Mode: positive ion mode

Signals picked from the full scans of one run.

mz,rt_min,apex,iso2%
526.531,15.26,2.6e1,-
494.465,15.26,2.3e1,-
182.192,15.26,2.0e1,-
630.595,15.26,2.0e1,-
527.518,15.26,1.2e1,-
521.468,15.26,1.1e1,-
606.579,15.27,2.8e1,-
156.992,15.27,2.3e1,-
612.529,15.27,1.5e1,-
145.955,15.28,5.1e1,-
560.521,15.28,2.7e1,-
286.911,15.28,2.5e1,-
507.449,15.28,1.4e1,-
172.988,15.28,1.0e1,-
664.672,15.29,2.5e1,-
662.652,15.29,2.1e1,-
657.608,15.29,1.0e1,-
717.698,15.29,8.1e0,-
519.458,15.29,7.9e0,-
524.513,15.30,3.7e1,-
618.591,15.30,2.5e1,-
635.629,15.30,1.9e1,-
246.881,15.30,1.1e1,-
718.702,15.30,1.0e1,-
101.507,15.31,4.4e1,-
142.994,15.31,3.8e1,-
644.589,15.31,2.5e1,-
103.958,15.31,1.8e1,-
452.414,15.31,1.6e1,-
567.566,15.31,1.6e1,-
589.561,15.31,1.6e1,-
532.467,15.31,1.5e1,-
102.510,15.31,1.3e1,-
538.528,15.31,4.9e1,-
620.601,15.31,3.3e1,-
102.127,15.31,1.3e1,-
508.481,15.32,3.2e1,-
927.238,15.32,2.1e1,-
525.521,15.32,1.9e1,-
648.636,15.33,2.9e1,-
691.713,15.33,9.1e0,-
561.132,15.34,4.7e1,-
596.599,15.34,3.5e1,-
588.545,15.34,3.4e1,-
539.543,15.34,2.4e1,-
536.513,15.35,3.9e1,-
532.491,15.35,2.6e1,-
649.633,15.35,2.3e1,-
584.203,15.35,2.2e1,-
572.523,15.35,2.1e1,-
519.132,15.35,1.9e1,-
313.908,15.35,1.6e1,-
113.515,15.35,1.1e1,-
564.545,15.36,4.4e1,-
284.917,15.36,3.8e1,-
146.985,15.36,3.0e1,-
686.653,15.36,2.1e1,-
715.198,15.36,1.9e1,-
111.278,15.36,1.1e1,-
149.026,15.36,1.1e1,-
170.095,15.36,1.0e1,-
125.970,15.36,6.9e0,-
551.534,15.37,2.4e1,-
124.961,15.37,1.6e1,-
543.195,15.37,1.1e1,-
147.939,15.37,1.0e1,-
105.954,15.37,8.3e0,-
604.565,15.37,4.1e1,-
453.785,15.37,3.4e1,-
100.959,15.37,2.8e1,-
558.506,15.37,1.9e1,-
575.523,15.37,1.9e1,-
680.694,15.37,1.7e1,-
609.617,15.37,1.7e1,-
485.299,15.37,1.0e1,-
633.604,15.38,1.9e1,-
527.523,15.38,1.8e1,-
101.961,15.38,1.6e1,-
336.312,15.38,1.4e1,-
156.985,15.38,1.2e1,-
478.432,15.38,1.1e1,-
518.461,15.39,2.1e1,-
637.648,15.39,1.7e1,-
103.954,15.39,1.6e1,-
673.634,15.39,1.3e1,-
186.980,15.40,5.6e1,-
592.570,15.40,4.9e1,-
167.984,15.40,1.9e1,-
634.619,15.41,4.5e1,-
524.505,15.41,4.5e1,-
590.562,15.41,3.7e1,-
602.564,15.41,3.0e1,-
647.633,15.41,1.7e1,-
668.619,15.41,1.2e1,-
639.652,15.41,1.1e1,-
598.599,15.42,1.7e1,-
508.479,15.42,3.9e1,-
574.533,15.42,3.1e1,-
617.568,15.42,1.5e1,-
172.990,15.42,1.1e1,-
201.977,15.42,1.1e1,-
507.269,15.43,5.3e1,-
534.496,15.43,5.0e1,-
165.990,15.43,4.1e1,-
549.509,15.43,2.5e1,-
633.620,15.43,2.0e1,-
383.291,15.43,1.2e1,-
596.608,15.44,3.8e1,-
453.780,15.44,3.8e1,-
498.500,15.44,3.4e1,-
523.506,15.44,2.3e1,-
581.590,15.44,1.9e1,-
544.476,15.44,1.6e1,-
510.495,15.45,4.6e1,-
650.654,15.45,3.3e1,-
526.538,15.45,3.1e1,-
496.491,15.45,2.8e1,-
125.975,15.45,1.1e1,-
464.426,15.45,6.1e0,-
142.990,15.46,4.3e1,-
563.533,15.46,2.6e1,-
678.687,15.46,1.9e1,-
178.995,15.46,9.1e0,-
146.983,15.47,3.3e1,-
507.276,15.47,2.9e1,-
512.514,15.47,2.3e1,-
521.481,15.47,1.6e1,-
497.472,15.47,1.3e1,-
538.533,15.47,5.6e1,-
616.567,15.47,3.1e1,-
577.548,15.47,2.8e1,-
623.611,15.47,2.0e1,-
659.623,15.47,1.7e1,-
639.635,15.47,1.2e1,-
592.577,15.48,5.3e1,-
576.539,15.48,4.5e1,-
638.646,15.48,3.9e1,-
496.476,15.48,3.0e1,-
182.193,15.48,2.8e1,-
110.021,15.48,2.0e1,-
594.597,15.49,5.2e1,-
579.554,15.49,3.1e1,-
586.526,15.49,2.6e1,-
138.977,15.49,2.4e1,-
494.807,15.49,2.4e1,-
614.535,15.49,2.4e1,-
707.505,15.49,1.3e1,-
137.964,15.49,1.1e1,-
485.500,15.49,1.0e1,-
245.884,15.50,5.0e1,-
536.518,15.50,4.7e1,-
672.642,15.50,2.5e1,-
575.536,15.50,1.8e1,-
256.906,15.50,1.6e1,-
145.955,15.51,4.6e1,-
548.516,15.51,4.5e1,-
686.647,15.51,3.0e1,-
676.670,15.51,2.9e1,-
142.993,15.51,2.8e1,-
670.631,15.51,1.5e1,-
588.543,15.52,4.4e1,-
223.989,15.52,4.3e1,-
637.628,15.52,2.7e1,-
567.553,15.52,2.6e1,-
597.598,15.52,2.0e1,-
547.497,15.52,1.8e1,-
201.985,15.52,9.1e0,-
568.578,15.53,4.0e1,-
156.993,15.53,1.7e1,-
105.955,15.53,1.1e1,-
618.594,15.53,4.2e1,-
508.485,15.53,3.3e1,-
526.519,15.53,3.3e1,-
453.777,15.53,2.9e1,-
600.546,15.53,2.6e1,-
603.555,15.53,2.3e1,-
539.530,15.53,2.3e1,-
556.568,15.53,1.7e1,-
244.885,15.53,1.6e1,-
103.955,15.53,1.1e1,-
554.559,15.54,4.4e1,-
652.652,15.54,3.5e1,-
245.879,15.54,3.4e1,-
612.634,15.54,2.4e1,-
535.508,15.54,1.8e1,-
704.679,15.54,1.5e1,-
380.347,15.54,1.0e1,-
612.644,15.55,1.7e1,-
391.297,15.55,1.1e1,-
707.458,15.55,8.7e0,-
550.532,15.56,5.4e1,-
540.544,15.56,5.2e1,-
510.489,15.56,3.4e1,-
619.591,15.56,2.7e1,-
182.962,15.57,5.0e1,-
668.610,15.57,2.1e1,-
606.587,15.58,4.8e1,-
582.595,15.58,3.5e1,-
712.650,15.58,1.8e1,-
110.016,15.58,1.5e1,-
